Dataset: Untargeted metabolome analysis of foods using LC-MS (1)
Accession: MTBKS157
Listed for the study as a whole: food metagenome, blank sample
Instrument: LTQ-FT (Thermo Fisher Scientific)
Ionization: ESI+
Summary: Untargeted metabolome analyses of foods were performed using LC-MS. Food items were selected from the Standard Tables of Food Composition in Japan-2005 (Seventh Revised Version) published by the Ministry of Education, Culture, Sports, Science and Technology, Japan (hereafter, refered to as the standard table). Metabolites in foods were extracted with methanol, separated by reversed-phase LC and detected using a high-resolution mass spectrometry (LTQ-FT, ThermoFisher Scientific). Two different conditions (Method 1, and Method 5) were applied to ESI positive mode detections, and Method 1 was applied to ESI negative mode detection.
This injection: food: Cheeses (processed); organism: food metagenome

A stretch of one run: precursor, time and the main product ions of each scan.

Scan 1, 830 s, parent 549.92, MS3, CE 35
	'538.140','100'
	'540.547','71'
	'493.231','26'
	'507.363','17'
	'487.456','16'
	'512.174','16'
	'500.714','15'
	'512.917','13'
	'534.610','13'
	'437.485','12'
	'519.534','12'
	'506.685','11'
	'473.704','9'
	'543.938','8'

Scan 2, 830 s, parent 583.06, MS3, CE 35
	'571.371','100'
	'573.632','78'
	'549.980','62'
	'526.222','33'
	'539.905','29'
	'544.922','24'
	'568.135','23'
	'519.471','20'
	'520.692','19'
	'454.142','11'
	'562.246','9'
	'506.999','9'
	'365.365','9'
	'545.933','8'

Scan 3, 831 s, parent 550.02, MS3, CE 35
	'538.142','100'
	'540.604','99'
	'534.933','58'
	'538.892','56'
	'497.773','44'
	'492.910','37'
	'507.113','35'
	'508.060','29'
	'481.869','27'
	'519.517','23'
	'512.542','23'
	'459.598','18'
	'501.831','16'
	'511.582','16'

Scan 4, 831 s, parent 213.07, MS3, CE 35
	'185.106','100'

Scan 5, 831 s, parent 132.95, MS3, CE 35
	'86.986','100'
	'115.917','14'
	'114.251','3'

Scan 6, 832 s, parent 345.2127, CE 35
	'213.100','100'
	'133.015','18'
	'185.081','13'
	'328.166','2'

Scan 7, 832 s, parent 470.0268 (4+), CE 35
	'582.949','100'
	'549.921','56'
	'437.392','26'
	'412.691','9'
	'430.358','7'
	'438.181','2'

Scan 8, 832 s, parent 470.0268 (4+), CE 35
	'583.028','100'
	'550.031','62'
	'437.557','29'
	'412.705','10'
	'430.468','7'

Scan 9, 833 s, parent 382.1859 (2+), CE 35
	'373.228','100'
	'406.231','26'
	'535.385','19'
	'340.188','16'
	'596.352','12'
	'364.210','10'
	'278.175','7'
	'326.106','6'
	'389.231','6'
	'229.019','6'
	'312.112','5'
	'468.292','5'
	'364.879','5'
	'616.375','5'

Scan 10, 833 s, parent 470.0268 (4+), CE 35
	'583.107','100'
	'550.068','48'
	'437.489','26'
	'412.749','8'
	'430.531','7'
	'506.990','2'

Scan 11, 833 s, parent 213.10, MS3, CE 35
	'185.025','100'

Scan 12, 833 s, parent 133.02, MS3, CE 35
	'86.897','100'
	'114.813','4'
	'115.957','3'

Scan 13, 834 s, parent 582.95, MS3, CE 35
	'571.214','100'
	'549.978','92'
	'573.638','87'
	'539.692','40'
	'519.400','37'
	'526.277','31'
	'501.108','27'
	'568.022','23'
	'545.333','21'
	'544.368','20'
	'520.478','16'
	'567.352','14'
	'562.040','13'
	'477.807','13'

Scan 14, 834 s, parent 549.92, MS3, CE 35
	'540.611','100'
	'538.142','98'
	'507.250','28'
	'535.139','27'
	'512.429','25'
	'493.199','25'
	'534.489','22'
	'519.436','20'
	'487.861','15'
	'450.620','15'
	'437.417','14'
	'474.546','14'
	'458.454','14'
	'456.549','11'

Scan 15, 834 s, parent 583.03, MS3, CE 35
	'571.323','100'
	'573.673','59'
	'550.051','54'
	'544.827','29'
	'519.490','28'
	'567.947','22'
	'526.206','18'
	'539.927','16'
	'365.431','13'
	'501.323','13'
	'565.513','12'
	'520.490','8'
	'545.604','7'
	'534.358','7'

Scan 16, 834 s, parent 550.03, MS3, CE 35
	'538.128','100'
	'540.520','33'
	'519.439','28'
	'534.625','25'
	'493.158','22'
	'512.142','18'
	'497.875','15'
	'487.291','15'
	'365.556','13'
	'506.849','12'
	'474.926','12'
	'535.249','11'
	'530.050','9'
	'447.698','8'

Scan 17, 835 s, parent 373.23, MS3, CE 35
	'340.156','100'
	'278.218','31'
	'326.113','27'
	'312.198','24'
	'364.199','19'
	'339.531','16'
	'317.688','8'
	'355.642','8'
	'349.318','6'
	'261.088','5'
	'311.578','5'
	'364.841','5'
	'298.382','4'
	'308.791','4'

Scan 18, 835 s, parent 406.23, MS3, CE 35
	'278.123','100'
	'260.136','72'
	'261.126','63'
	'389.272','36'
	'239.180','19'
	'240.204','17'
	'213.685','6'
	'257.054','4'
	'371.084','3'
	'243.224','3'
	'212.278','3'
	'167.043','2'

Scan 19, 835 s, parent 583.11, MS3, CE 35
	'571.112','100'
	'573.623','78'
	'526.424','72'
	'550.031','68'
	'571.733','45'
	'519.493','35'
	'544.870','34'
	'568.064','32'
	'539.960','30'
	'365.443','29'
	'574.297','20'
	'454.282','14'
	'545.649','13'
	'565.230','11'

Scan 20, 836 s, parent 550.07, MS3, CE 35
	'538.364','100'
	'540.568','58'
	'534.618','40'
	'506.740','26'
	'493.380','25'
	'498.351','17'
	'541.268','15'
	'512.104','15'
	'535.473','14'
	'507.798','13'
	'487.208','13'
	'474.743','12'
	'512.888','12'
	'539.187','12'

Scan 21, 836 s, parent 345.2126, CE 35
	'213.006','100'
	'133.030','16'
	'185.096','13'

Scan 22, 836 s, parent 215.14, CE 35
	'116.008','100'

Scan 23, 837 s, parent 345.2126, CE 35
	'214.004','100'
	'213.010','76'
	'132.987','24'
	'186.077','11'
	'185.020','11'
	'134.012','6'
	'328.175','4'
	'329.310','3'

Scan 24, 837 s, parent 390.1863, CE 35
	'243.089','100'
	'215.097','14'
	'372.280','12'
	'371.228','9'
	'277.140','3'
	'148.031','2'

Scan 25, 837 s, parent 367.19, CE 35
	'350.214','100'
	'154.956','7'

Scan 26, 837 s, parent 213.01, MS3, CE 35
	'185.016','100'

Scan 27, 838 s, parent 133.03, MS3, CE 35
	'86.940','100'
	'115.911','7'
	'114.679','7'
	'113.296','2'

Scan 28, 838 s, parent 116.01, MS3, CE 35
	'69.872','100'

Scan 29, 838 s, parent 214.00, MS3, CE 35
	'186.081','100'
	'185.010','17'

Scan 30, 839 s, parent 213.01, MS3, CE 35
	'184.988','100'

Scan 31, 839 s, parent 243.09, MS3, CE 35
	'215.136','100'
	'226.052','8'
	'85.974','4'
	'197.120','3'

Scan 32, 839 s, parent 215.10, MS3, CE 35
	'197.130','100'
	'180.006','56'
	'151.994','15'
	'85.976','11'
	'170.064','9'
	'197.949','3'
	'140.958','2'

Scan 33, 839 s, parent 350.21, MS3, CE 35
	'278.185','100'
	'262.272','13'
	'332.301','12'
	'219.144','8'
	'234.155','7'
	'252.204','4'
	'279.228','4'

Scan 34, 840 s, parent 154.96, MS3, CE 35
	'137.927','100'
	'109.883','7'

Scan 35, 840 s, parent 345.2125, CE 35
	'212.976','100'
	'214.039','82'
	'132.984','29'
	'185.049','15'
	'186.117','12'
	'133.986','6'
	'328.193','3'
	'327.383','2'
	'329.298','2'

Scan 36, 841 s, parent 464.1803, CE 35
	'315.099','100'
	'244.041','69'
	'446.179','21'
	'297.070','14'
	'447.203','11'
	'227.015','6'
	'226.019','6'
	'429.209','5'
	'428.256','3'
	'287.069','2'
	'221.067','2'
	'418.143','2'
	'298.128','2'

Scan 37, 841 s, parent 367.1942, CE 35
	'350.214','100'
	'154.935','8'

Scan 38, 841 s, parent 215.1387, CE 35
	'115.904','100'

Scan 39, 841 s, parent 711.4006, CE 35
	'367.233','100'
	'350.332','9'
	'613.284','3'

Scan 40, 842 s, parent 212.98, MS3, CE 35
	'185.146','100'

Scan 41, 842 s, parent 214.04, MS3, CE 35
	'186.190','100'
	'185.569','36'
	'86.144','2'

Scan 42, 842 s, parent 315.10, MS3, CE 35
	'244.133','100'
	'297.167','42'
	'298.201','34'
	'280.199','17'
	'286.950','10'
	'255.181','7'
	'226.128','5'
	'269.205','2'

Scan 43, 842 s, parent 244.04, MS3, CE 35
	'226.001','100'
	'227.040','33'
	'129.138','4'
	'209.060','3'
	'133.019','3'

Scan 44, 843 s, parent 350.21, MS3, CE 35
	'278.204','100'
	'262.298','14'
	'332.151','11'
	'219.133','9'
	'234.130','8'
	'252.255','8'
	'279.211','5'

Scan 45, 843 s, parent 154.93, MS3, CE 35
	'137.964','100'
	'65.834','5'

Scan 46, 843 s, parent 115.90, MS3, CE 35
	'69.870','100'

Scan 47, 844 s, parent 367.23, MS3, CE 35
	'350.294','100'
	'155.033','10'

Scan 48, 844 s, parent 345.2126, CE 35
	'212.992','100'
	'214.034','76'
	'132.980','22'
	'185.002','11'
	'186.116','7'
	'133.951','5'
	'328.131','4'
	'246.143','3'

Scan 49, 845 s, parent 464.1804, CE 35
	'315.083','100'
	'244.146','65'
	'446.104','19'
	'297.129','14'
	'447.270','10'
	'226.006','7'
	'227.011','6'
	'286.908','4'
	'429.283','3'
	'221.115','3'

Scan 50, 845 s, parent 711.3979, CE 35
	'367.252','100'
	'350.271','12'

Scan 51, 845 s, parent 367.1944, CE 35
	'350.319','100'
	'155.015','7'

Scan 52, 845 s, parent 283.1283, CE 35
	'181.995','100'
	'265.146','98'
	'237.168','42'
	'164.909','2'

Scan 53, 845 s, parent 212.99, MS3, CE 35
	'185.024','100'

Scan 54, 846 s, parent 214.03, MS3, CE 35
	'186.081','100'
	'185.156','14'

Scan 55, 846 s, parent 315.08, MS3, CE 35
	'244.002','100'
	'297.174','42'
	'298.131','36'
	'280.145','19'
	'286.933','9'
	'255.113','9'
	'279.124','3'
	'170.181','3'
	'268.927','3'
	'226.144','3'
	'253.195','2'

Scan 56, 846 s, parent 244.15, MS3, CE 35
	'226.054','100'
	'227.030','47'
	'132.926','5'
	'209.006','4'
	'215.919','4'
	'184.034','3'
	'129.039','2'

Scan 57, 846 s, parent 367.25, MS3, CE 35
	'350.228','100'
	'154.954','9'

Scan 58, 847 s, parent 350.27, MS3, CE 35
	'278.176','100'
	'262.281','21'
	'332.020','15'
	'234.215','7'
	'219.291','6'
	'252.210','4'
	'279.154','4'
	'204.872','2'

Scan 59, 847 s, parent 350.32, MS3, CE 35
	'278.204','100'
	'262.285','14'
	'332.174','11'
	'219.166','10'
	'279.155','7'
	'252.230','6'
	'234.084','5'
	'306.019','2'

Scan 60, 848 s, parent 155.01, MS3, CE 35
	'137.940','100'
	'109.834','12'
	'121.135','3'

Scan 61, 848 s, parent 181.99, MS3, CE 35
	'164.925','100'
	'136.040','18'

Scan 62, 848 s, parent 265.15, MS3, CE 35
	'237.138','100'
	'182.019','37'
	'222.030','27'
	'247.222','26'
	'219.098','21'
	'138.923','3'

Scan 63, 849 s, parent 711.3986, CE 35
	'367.261','100'
	'350.270','9'

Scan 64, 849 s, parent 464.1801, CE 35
	'315.079','100'
	'244.074','66'
	'446.102','23'
	'447.211','15'
	'297.104','12'
	'226.048','8'
	'227.091','6'
	'429.166','4'
	'286.859','4'
	'298.052','3'
	'209.039','3'
	'454.521','2'
	'418.012','2'
	'428.160','2'

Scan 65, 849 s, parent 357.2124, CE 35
	'244.114','100'
	'211.073','42'
	'146.963','23'
	'183.035','10'
	'129.981','9'
	'340.285','7'
	'339.365','3'

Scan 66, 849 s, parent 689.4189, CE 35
	'345.144','100'
	'671.456','11'
	'472.448','10'
	'212.922','9'
	'573.309','8'
	'445.274','7'
	'670.777','5'
	'640.057','4'
	'591.515','2'
	'509.341','2'
	'245.135','2'
	'629.271','2'
	'427.237','2'

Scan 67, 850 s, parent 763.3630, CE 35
	'745.402','100'
	'596.495','25'
	'519.330','22'
	'614.539','19'
	'648.391','15'
	'746.384','15'
	'485.260','14'
	'599.549','10'
	'616.438','9'
	'535.408','9'
	'358.103','7'
	'468.298','7'
	'406.181','6'
	'665.213','5'

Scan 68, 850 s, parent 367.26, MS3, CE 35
	'350.217','100'
	'155.036','7'

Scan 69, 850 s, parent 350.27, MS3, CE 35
	'278.262','100'
	'262.287','19'
	'235.337','8'
	'279.198','8'
	'218.979','7'
	'205.457','6'
	'332.290','6'
	'207.164','3'
	'306.027','3'
	'164.027','2'
	'252.406','2'

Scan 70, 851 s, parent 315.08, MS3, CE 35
	'244.131','100'
	'297.128','44'
	'298.219','43'
	'280.148','18'
	'255.140','8'
	'287.011','6'
	'269.930','4'
	'279.279','4'
	'226.118','4'
	'262.085','2'
	'238.128','2'
	'209.018','2'

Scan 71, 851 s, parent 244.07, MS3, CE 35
	'226.003','100'
	'227.063','50'
	'133.036','6'
	'209.053','6'
	'216.083','4'

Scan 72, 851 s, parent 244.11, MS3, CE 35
	'147.046','100'
	'227.095','79'
	'129.999','10'
	'226.232','10'
	'129.225','3'

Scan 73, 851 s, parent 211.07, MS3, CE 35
	'183.052','100'
	'125.936','5'

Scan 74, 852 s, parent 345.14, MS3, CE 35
	'213.025','100'
	'133.022','21'
	'184.983','20'
	'327.374','4'

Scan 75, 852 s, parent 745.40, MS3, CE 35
	'596.450','100'
	'578.451','80'
	'728.484','42'
	'727.482','25'
	'468.162','24'
	'519.310','19'
	'579.449','16'
	'406.273','12'
	'260.155','11'
	'450.255','7'
	'352.482','6'
	'261.077','5'
	'502.445','5'
	'242.259','4'

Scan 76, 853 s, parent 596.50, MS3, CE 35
	'578.332','100'
	'579.492','58'
	'352.326','10'
	'221.982','10'
	'205.129','10'
	'370.347','7'
	'551.421','6'
	'467.476','4'
	'535.438','4'
	'534.330','4'
	'561.544','3'
	'324.323','3'
	'560.928','3'
	'207.355','2'

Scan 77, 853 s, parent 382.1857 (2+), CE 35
	'373.241','100'
	'535.322','42'
	'406.250','28'
	'340.051','24'
	'596.443','15'
	'616.323','15'
	'364.474','14'
	'229.082','13'
	'201.137','8'
	'278.129','8'
	'326.059','7'
	'389.241','7'
	'468.288','5'
	'312.080','5'

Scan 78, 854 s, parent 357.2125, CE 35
	'244.130','100'
	'211.002','47'
	'147.062','23'
	'183.084','10'
	'130.031','9'
	'340.334','9'

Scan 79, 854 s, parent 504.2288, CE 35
	'358.147','100'
	'260.217','80'
	'486.303','35'
	'245.071','27'
	'147.029','15'
	'485.673','7'
	'469.260','6'
	'330.025','6'
	'243.130','5'
	'468.179','4'
	'339.941','4'
	'487.155','4'
	'372.857','2'

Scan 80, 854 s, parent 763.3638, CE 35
	'745.395','100'
	'519.365','26'
	'596.382','26'
	'614.507','20'
	'648.523','15'
	'485.397','14'
	'746.386','14'
	'616.344','14'
	'599.570','12'
	'535.370','8'
	'665.287','8'
	'598.902','7'
	'468.363','7'
	'486.256','6'

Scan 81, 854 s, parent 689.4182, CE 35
	'345.331','100'
	'472.306','19'
	'344.720','18'
	'573.303','17'
	'671.434','14'
	'213.155','11'
	'245.110','10'
	'591.412','7'
	'445.382','7'
	'444.161','7'
	'473.444','6'
	'454.358','6'
	'670.655','6'
	'427.331','4'

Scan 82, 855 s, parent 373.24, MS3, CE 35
	'340.129','100'
	'312.066','48'
	'278.180','36'
	'364.234','30'
	'326.160','26'
	'364.840','12'
	'355.691','11'
	'260.314','9'
	'339.451','7'
	'150.025','7'
	'349.579','5'
	'335.272','4'
	'201.137','3'
	'308.734','3'

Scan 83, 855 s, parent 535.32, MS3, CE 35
	'389.277','100'
	'407.200','35'
	'239.200','32'
	'388.352','24'
	'517.713','23'
	'240.162','21'
	'371.266','16'
	'257.091','13'
	'390.296','12'
	'518.512','12'
	'370.278','10'
	'372.345','8'
	'221.979','7'
	'500.492','5'

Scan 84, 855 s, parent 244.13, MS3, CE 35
	'147.003','100'
	'227.095','96'
	'226.275','15'
	'130.076','9'
	'197.961','3'
	'100.881','3'
	'198.987','3'
	'129.286','2'

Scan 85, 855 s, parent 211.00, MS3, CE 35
	'183.042','100'
	'125.933','22'
	'167.087','5'

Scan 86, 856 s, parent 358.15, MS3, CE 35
	'245.108','100'
	'329.998','17'
	'313.148','7'
	'340.216','6'
	'298.208','5'
	'242.904','2'

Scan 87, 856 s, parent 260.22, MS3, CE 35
	'243.053','100'
	'146.940','81'
	'242.067','24'
	'225.111','8'
	'129.991','8'
	'130.959','5'
	'226.154','4'

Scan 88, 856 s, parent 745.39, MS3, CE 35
	'596.319','100'
	'578.451','84'
	'468.268','59'
	'727.539','45'
	'728.375','45'
	'450.258','20'
	'406.566','19'
	'519.448','14'
	'278.026','12'
	'484.172','10'
	'579.122','9'
	'260.185','9'
	'222.138','7'
	'709.360','7'

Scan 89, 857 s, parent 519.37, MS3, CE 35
	'260.187','100'
	'370.326','80'
	'261.076','73'
	'277.992','66'
	'242.176','25'
	'501.505','15'
	'213.035','13'
	'352.074','13'
	'373.199','13'
	'484.524','10'
	'502.315','9'
	'243.276','6'
	'406.168','5'
	'353.500','4'

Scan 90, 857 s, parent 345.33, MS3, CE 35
	'212.986','100'
	'133.006','20'
	'185.176','12'
	'327.242','3'

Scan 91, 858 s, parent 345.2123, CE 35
	'212.993','100'
	'132.977','16'
	'185.072','13'
